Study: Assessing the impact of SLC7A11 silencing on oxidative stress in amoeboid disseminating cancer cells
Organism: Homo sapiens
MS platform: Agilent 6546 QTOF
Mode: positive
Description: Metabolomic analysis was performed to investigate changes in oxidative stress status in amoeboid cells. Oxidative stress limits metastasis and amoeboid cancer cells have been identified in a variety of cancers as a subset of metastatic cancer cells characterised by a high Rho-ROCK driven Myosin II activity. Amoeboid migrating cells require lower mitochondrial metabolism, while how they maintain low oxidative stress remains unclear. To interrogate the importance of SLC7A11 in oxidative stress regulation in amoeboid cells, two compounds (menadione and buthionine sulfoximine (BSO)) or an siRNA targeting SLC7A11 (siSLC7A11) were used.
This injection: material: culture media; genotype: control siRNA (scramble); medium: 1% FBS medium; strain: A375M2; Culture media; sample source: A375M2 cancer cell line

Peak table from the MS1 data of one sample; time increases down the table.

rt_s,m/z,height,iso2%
616,211.585,6.1e3,-
616,211.548,5.7e3,-
616,755.189,5.7e3,-
616,477.074,5.6e3,-
617,557.247,3.9e4,-
617,647.018,2.6e4,-
617,455.079,2.1e4,-
617,857.355,1.7e4,-
617,668.998,1.5e4,-
617,509.004,1.3e4,-
617,211.402,1.1e4,-
617,156.092,1.0e4,-
617,941.106,9.3e3,-
617,690.979,9.1e3,-
617,477.063,8.3e3,-
617,509.212,8.1e3,-
617,336.120,7.6e3,-
617,684.965,7.6e3,-
617,425.050,7.4e3,-
617,793.140,7.2e3,-
617,521.037,6.7e3,-
617,249.089,6.4e3,-
617,253.047,6.4e3,-
617,433.109,6.0e3,-
618,390.100,7.7e3,-
619,384.150,8.3e3,-
619,363.081,6.6e3,-
620,300.131,3.1e4,-
620,130.085,2.3e4,-
620,503.188,1.4e4,-
620,267.118,1.2e4,-
620,223.092,9.5e3,-
620,322.173,8.7e3,-
620,158.058,8.2e3,-
620,147.111,6.0e3,-
621,328.126,2.9e4,-
621,180.061,2.5e4,-
621,158.080,1.3e4,-
621,340.175,1.1e4,-
621,374.901,9.6e3,-
621,713.414,9.2e3,-
621,652.406,9.1e3,-
621,117.930,9.0e3,-
621,148.074,8.0e3,-
621,604.788,6.6e3,-
621,627.314,6.0e3,-
621,376.890,5.6e3,-
622,428.825,2.2e4,-
622,534.117,2.1e4,-
622,453.340,1.4e4,-
622,242.031,1.3e4,-
622,491.294,1.1e4,-
622,298.868,1.0e4,-
622,226.054,1.0e4,-
622,258.879,9.1e3,-
622,218.888,8.4e3,-
622,109.942,7.0e3,-
622,103.053,6.1e3,-
623,236.898,3.6e4,-
623,198.939,1.7e4,-
623,126.935,9.4e3,-
623,246.932,6.4e3,-
623,282.891,5.6e3,-
624,102.925,2.8e4,-
624,116.940,2.5e4,-
624,180.928,1.5e4,-
624,239.965,9.6e3,-
625,589.140,1.5e4,18
626,386.188,1.1e4,-
626,878.326,7.3e3,-
626,528.196,7.3e3,-
626,881.338,7.2e3,-
627,345.139,1.9e4,-
627,295.113,1.4e4,-
627,323.157,1.3e4,-
627,870.344,6.3e3,-
628,701.387,3.2e4,13
628,362.188,2.6e4,-
628,277.152,8.5e3,-
628,881.330,7.4e3,-
628,610.802,6.1e3,-
628,237.002,5.7e3,-
629,318.139,3.4e4,-
629,260.183,1.3e4,-
629,311.071,7.3e3,-
629,671.339,5.5e3,-
630,470.183,6.8e3,-
630,330.989,5.9e3,-
630,136.074,5.6e3,-
631,125.026,1.1e4,-
631,169.016,1.1e4,-
631,450.806,7.5e3,-
631,194.064,7.1e3,-
631,305.082,6.6e3,-
631,340.878,6.4e3,-
631,440.857,5.6e3,-
632,366.959,3.6e4,-
632,382.925,2.5e4,-
632,473.103,2.4e4,-
632,388.941,2.3e4,-
